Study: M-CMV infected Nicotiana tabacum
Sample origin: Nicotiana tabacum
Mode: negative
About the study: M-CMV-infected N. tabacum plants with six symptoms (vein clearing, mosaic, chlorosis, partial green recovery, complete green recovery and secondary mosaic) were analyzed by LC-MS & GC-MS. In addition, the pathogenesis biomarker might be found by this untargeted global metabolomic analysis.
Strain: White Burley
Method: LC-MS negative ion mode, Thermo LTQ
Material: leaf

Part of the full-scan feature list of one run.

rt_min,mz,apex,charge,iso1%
2.69,358.2,2.6e3,-,-
2.69,182.0,1.9e3,-,-
2.69,720.3,1.8e3,1,43
2.69,355.1,1.4e3,-,-
2.69,275.1,5.6e3,1,21
2.69,465.2,2.3e3,-,-
2.69,453.2,2.1e3,-,-
2.69,222.1,1.6e3,-,-
2.69,437.2,1.4e3,-,-
2.69,477.1,1.2e3,-,-
2.70,266.9,9.9e2,-,-
2.70,314.3,8.8e2,-,-
2.71,235.1,7.6e3,-,-
2.71,415.1,1.7e3,-,-
2.71,190.3,1.5e3,-,-
2.71,305.1,1.5e3,-,-
2.71,683.4,1.1e3,-,-
2.71,561.1,1.0e3,1,38
2.72,706.4,3.1e3,1,54
2.72,271.2,1.3e3,-,-
2.73,495.3,6.1e3,1,22
2.73,475.2,5.5e3,1,27
2.73,481.2,4.2e3,1,27
2.73,690.3,4.1e3,1,21
2.73,460.5,2.9e3,-,-
2.73,345.2,1.8e3,-,-
2.73,526.3,1.3e3,-,-
2.73,86.1,1.3e3,-,-
2.73,317.2,1.5e3,-,-
2.73,506.3,1.4e3,-,-
2.73,524.6,1.0e3,-,-
2.73,938.4,9.2e2,-,-
2.74,341.1,2.1e3,-,-
2.74,549.3,2.0e3,1,43
2.74,855.3,1.2e3,-,-
2.74,382.2,9.1e2,-,-
2.75,367.2,6.4e3,1,21
2.75,517.0,5.4e3,1,23
2.75,387.1,5.3e3,1,25
2.75,389.2,1.9e3,-,-
